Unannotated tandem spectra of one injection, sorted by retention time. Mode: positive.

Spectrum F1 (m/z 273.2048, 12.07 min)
> 20 %: 161.086 143.118. 5–20 %: 241.202 129.098. ≤ 5 %: 111.121 229.237 227.268 230.196 228.160 217.245 244.142 245.208 215.225 141.071.

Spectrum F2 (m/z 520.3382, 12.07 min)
> 20 %: 502.379 503.005. ≤ 5 %: 185.103 258.209 443.332 337.413.

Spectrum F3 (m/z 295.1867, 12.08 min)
> 20 %: 232.872 183.056 277.283. 5–20 %: 233.964 265.107 252.260 171.002 251.021 264.278. ≤ 5 %: 254.210 195.207 235.099 258.807 253.130.

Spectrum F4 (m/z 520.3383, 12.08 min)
> 20 %: 502.427 503.066. ≤ 5 %: 258.231 185.100 443.369.

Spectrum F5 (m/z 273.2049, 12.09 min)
> 20 %: 161.086 143.106. 5–20 %: 241.163 129.086. ≤ 5 %: 111.117 255.256 230.164 229.114 215.274 228.248 243.145 263.828 214.258 185.182.

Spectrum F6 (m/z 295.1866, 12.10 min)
> 20 %: 232.883 183.047 277.255. 5–20 %: 263.247 265.143 251.157 267.218 233.931 264.188 266.212 259.242. ≤ 5 %: 281.257 223.165 253.103.

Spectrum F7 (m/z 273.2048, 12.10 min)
> 20 %: 161.089 143.063. 5–20 %: 241.156 129.067. ≤ 5 %: 255.316 215.244 228.236 243.194 230.178 229.246 245.209 227.250 244.226 217.218.

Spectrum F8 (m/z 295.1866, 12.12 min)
> 20 %: 232.900 183.086. 5–20 %: 265.106 263.312 233.946 251.095 264.259 250.272 258.976. ≤ 5 %: 287.259 267.243 266.228 280.248 238.170.

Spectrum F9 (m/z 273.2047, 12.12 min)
> 20 %: 161.092 143.082. 5–20 %: 241.224 129.071. ≤ 5 %: 111.027 230.195 229.178 215.154 243.104 227.144 228.229 263.739 231.263 256.268.

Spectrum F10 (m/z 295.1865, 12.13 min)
> 20 %: 232.892 183.086 277.281. 5–20 %: 263.231 265.171 251.130 234.031 264.177 266.224. ≤ 5 %: 223.207 238.296 219.017 237.188 278.288.

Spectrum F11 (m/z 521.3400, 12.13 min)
> 20 %: 502.656 503.552. ≤ 5 %: 185.167 258.244.

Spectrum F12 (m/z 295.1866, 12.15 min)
> 20 %: 232.932 183.032 277.325. 5–20 %: 265.161 263.083 251.043 233.980 264.157 253.209 238.199. ≤ 5 %: 237.228 250.217 280.323 252.266.

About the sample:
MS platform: LTQ Orbitrap Velos (Thermo Scientific)
Study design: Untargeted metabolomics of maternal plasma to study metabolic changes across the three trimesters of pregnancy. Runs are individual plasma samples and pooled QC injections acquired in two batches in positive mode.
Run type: pooled QC
Data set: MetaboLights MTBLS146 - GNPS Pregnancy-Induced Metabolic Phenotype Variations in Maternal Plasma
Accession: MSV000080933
